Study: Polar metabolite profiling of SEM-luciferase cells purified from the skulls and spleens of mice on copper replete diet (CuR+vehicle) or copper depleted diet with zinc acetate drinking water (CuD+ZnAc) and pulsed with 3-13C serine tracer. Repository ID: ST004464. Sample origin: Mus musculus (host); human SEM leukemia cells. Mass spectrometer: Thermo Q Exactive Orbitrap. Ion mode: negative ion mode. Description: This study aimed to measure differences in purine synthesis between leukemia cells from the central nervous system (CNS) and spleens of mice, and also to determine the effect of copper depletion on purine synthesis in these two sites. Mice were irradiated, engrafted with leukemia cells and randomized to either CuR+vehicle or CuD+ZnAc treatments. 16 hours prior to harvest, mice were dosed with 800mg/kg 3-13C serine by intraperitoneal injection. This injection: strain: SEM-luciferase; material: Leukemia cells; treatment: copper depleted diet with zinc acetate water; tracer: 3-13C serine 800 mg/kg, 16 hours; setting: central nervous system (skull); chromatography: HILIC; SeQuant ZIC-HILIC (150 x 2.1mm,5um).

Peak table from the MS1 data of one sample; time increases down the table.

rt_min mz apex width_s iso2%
12.60 189.125 5.1e5 15 -
12.60 125.900 2.3e5 28 -
12.60 356.027 2.1e5 20 -
12.60 385.064 2.0e5 16 -
12.62 96.960 2.5e6 69 -
12.62 388.946 2.1e6 29 -
12.62 217.019 7.8e5 24 -
12.62 185.969 7.0e5 31 -
12.62 426.939 6.8e5 44 -
12.62 315.996 4.3e5 19 -
12.62 229.013 1.9e5 35 -
12.62 134.994 1.7e5 27 -
12.62 429.022 1.4e5 14 -
12.64 131.083 9.7e5 16 -
12.64 323.063 3.5e5 16 -
12.66 427.055 1.2e6 21 -
12.66 78.959 1.1e6 27 -
12.68 293.016 2.7e5 17 -
12.69 197.984 8.7e5 28 -
12.69 197.980 3.9e5 20 -
12.69 641.940 2.0e5 16 -
12.69 490.876 1.8e5 28 -
12.69 559.942 1.4e5 9 -
12.71 337.043 2.4e6 16 -
12.71 254.992 6.9e5 13 -
12.71 512.957 2.9e5 10 -
12.71 645.018 1.8e5 13 -
12.73 442.019 4.0e6 16 5
12.73 101.025 3.8e6 8 -
12.73 271.473 1.5e6 15 -
12.73 362.052 1.2e6 15 -
12.73 543.969 6.8e5 17 -
12.73 321.048 3.5e5 17 -
12.73 426.059 3.2e5 22 -
12.73 386.035 2.9e5 13 -
12.73 176.936 2.5e5 29 -
12.73 272.472 2.4e5 19 -
12.73 158.926 1.7e5 19 -
12.73 327.858 1.4e5 22 -
12.75 543.951 2.1e6 15 21
